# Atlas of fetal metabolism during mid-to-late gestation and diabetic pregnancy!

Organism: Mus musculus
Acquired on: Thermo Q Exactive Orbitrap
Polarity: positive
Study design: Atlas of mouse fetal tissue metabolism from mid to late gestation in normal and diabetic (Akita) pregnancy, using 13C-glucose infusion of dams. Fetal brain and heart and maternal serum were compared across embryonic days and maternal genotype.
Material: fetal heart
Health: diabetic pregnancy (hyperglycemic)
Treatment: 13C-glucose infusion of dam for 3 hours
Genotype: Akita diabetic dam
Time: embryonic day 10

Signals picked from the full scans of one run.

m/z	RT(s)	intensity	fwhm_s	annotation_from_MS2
118.087	75	4.3e5	74	C5H12NO2+
532.356	82	8.7e5	12
504.324	85	6.3e7	20
654.333	85	5.2e7	17
637.305	85	3.8e6	17
294.861	85	3.4e6	17
72.703	85	3.0e6	14
263.685	85	2.4e6	12
362.987	85	2.0e6	14
334.479	85	2.0e6	17
292.443	85	2.0e6	12
801.553	85	1.9e6	17
292.192	85	1.8e6	14
334.730	85	1.7e6	12
363.238	85	1.5e6	14
384.582	85	1.3e6	12
263.936	85	1.2e6	14
672.343	85	1.2e6	20
290.189	85	1.1e6	14
72.815	85	1.0e6	17
359.483	85	8.3e5	12
427.265	85	6.7e5	20
491.797	85	6.1e5	25
568.458	85	6.0e5	17
434.033	85	5.9e5	23
405.525	85	5.8e5	25
391.746	85	5.6e5	14
422.593	85	5.3e5	12
350.572	85	4.7e5	12
391.495	85	4.7e5	12
328.200	85	4.4e5	12
433.783	85	3.5e5	17
332.872	85	3.1e5	14
638.338	88	2.0e7	20
351.243	88	4.8e6	20
256.851	88	4.8e6	19
441.788	88	4.7e6	19
389.254	88	4.7e6	17
621.311	88	2.3e6	17
434.781	88	1.9e6	22
483.647	88	1.7e6	19
680.481	88	1.4e6	17
445.636	88	1.4e6	22
540.427	88	1.3e6	20
628.196	88	1.2e6	14
391.285	88	1.2e6	22
70.926	88	1.1e6	17
702.214	88	1.1e6	20
527.337	88	1.1e6	19
544.364	88	1.1e6	19
350.207	88	8.9e5	23
528.313	88	8.1e5	14
832.584	88	7.8e5	25
336.568	88	7.7e5	30
776.233	88	7.5e5	19
405.274	88	7.4e5	14
502.286	88	7.3e5	19
502.356	88	7.1e5	25
777.234	88	6.4e5	14
530.348	88	6.3e5	19
405.777	88	6.2e5	19
724.967	88	5.8e5	25
576.370	88	5.5e5	19
554.177	88	5.2e5	17
374.579	88	5.1e5	8
478.975	88	5.0e5	20
632.396	88	4.7e5	22
850.252	88	4.7e5	11
322.194	88	4.4e5	30
836.545	88	4.3e5	17
256.179	88	4.2e5	14
430.962	88	4.0e5	22
615.368	88	3.9e5	11
71.037	88	3.7e5	11
447.348	88	3.6e5	18
852.250	88	3.0e5	12
502.317	90	1.3e8	22
485.290	90	1.9e7	22	C29H41O6+
384.772	90	9.2e6	22
918.578	90	4.8e6	22
300.199	90	4.5e6	22
782.570	90	4.1e6	25
758.570	90	4.1e6	22	PC 34:2, C42H80NO8P [M+H]+
338.342	90	4.0e6	28
902.582	90	3.9e6	19
768.570	90	3.8e6	19
526.362	90	2.3e6	19
806.570	90	2.2e6	25
583.378	90	2.2e6	19
419.316	90	1.9e6	22
467.279	90	1.2e6	19
336.326	90	1.2e6	22
780.554	90	1.0e6	25
383.764	90	9.7e5	22
468.390	90	7.1e5	22
667.951	90	6.9e5	14
830.570	90	6.4e5	22
419.775	90	6.2e5	33
834.601	90	5.6e5	19
522.250	90	5.4e5	16
540.029	90	5.1e5	19
754.539	90	4.6e5	14
556.406	90	4.4e5	11
433.332	90	4.2e5	17
986.600	90	4.1e5	11
561.364	90	4.1e5	16
471.307	90	4.0e5	19
319.190	90	3.8e5	19
578.375	90	3.7e5	14
444.332	90	3.7e5	27
484.789	90	3.2e5	20
399.251	93	1.6e7	22	Tri(butoxyethyl)phosphate, C18H39O7P [M+H]+
466.176	93	6.2e6	19
450.379	93	6.1e6	25
390.322	93	4.5e6	25	C21H44NO5+
299.258	93	4.2e6	22
452.322	93	3.4e6	22
619.614	93	2.8e6	22
732.554	93	2.4e6	22
784.585	93	2.2e6	25
808.585	93	2.1e6	22
766.560	93	2.1e6	22
282.295	93	2.0e6	25
310.311	93	1.9e6	25
284.295	93	1.7e6	30
756.554	93	1.5e6	25
373.295	93	1.4e6	25
591.583	93	1.4e6	25
599.391	93	1.4e6	22
916.563	93	1.3e6	19
379.248	93	1.2e6	27
282.292	93	1.2e6	30
786.601	93	1.2e6	25
468.192	93	1.1e6	19
403.342	93	1.1e6	25
392.337	93	1.0e6	25
730.539	93	1.0e6	22
900.566	93	1.0e6	16
617.598	93	8.9e5	22
133.101	93	8.6e5	16
282.300	93	7.8e5	27
433.353	93	7.3e5	19
286.274	93	6.9e5	25
556.442	93	6.6e5	19
149.096	93	6.6e5	22
282.216	93	6.3e5	27
451.165	93	5.9e5	14
392.770	93	5.9e5	19
282.346	93	5.9e5	27
730.421	93	4.9e5	11
488.359	93	4.6e5	25
589.567	93	4.6e5	16
484.385	93	4.5e5	22
354.337	93	4.3e5	19
364.342	93	4.2e5	19
280.201	93	3.9e5	33
616.463	93	3.8e5	22
412.767	93	3.6e5	16
420.347	93	3.5e5	14
83.085	93	3.3e5	19
804.555	93	3.2e5	22
282.279	96	3.3e8	27
280.264	96	1.8e8	27
563.552	96	1.3e8	22
561.536	96	5.5e7	25
297.290	96	2.0e7	27	C18H37N2O+
299.306	96	1.6e7	27
559.520	96	7.3e6	22
263.237	96	6.0e6	27	C18H31O+
387.193	96	4.5e6	25
271.227	96	3.0e6	19
288.254	96	2.6e6	16
293.191	96	2.1e6	30
416.228	96	2.0e6	16
760.584	96	2.0e6	25
362.759	96	1.9e6	22
422.348	96	1.9e6	25
265.253	96	1.8e6	27
375.311	96	1.6e6	19
337.201	96	1.5e6	22
286.238	96	1.4e6	22
330.264	96	1.4e6	25
245.227	96	1.4e6	25
810.600	96	1.3e6	25	PC 38:4, C46H84NO8P [M+H]+
355.284	96	1.2e6	19
281.248	96	1.1e6	19
357.300	96	1.1e6	25
313.237	96	1.0e6	16
424.364	96	8.6e5	19
313.144	96	8.2e5	33
295.227	96	8.1e5	19
368.301	96	7.5e5	19
426.343	96	7.5e5	19
585.375	96	7.4e5	22
888.490	96	7.4e5	19
415.342	96	6.9e5	22
600.468	96	6.8e5	19
474.233	96	6.6e5	16
512.416	96	6.4e5	25
398.312	96	6.2e5	14
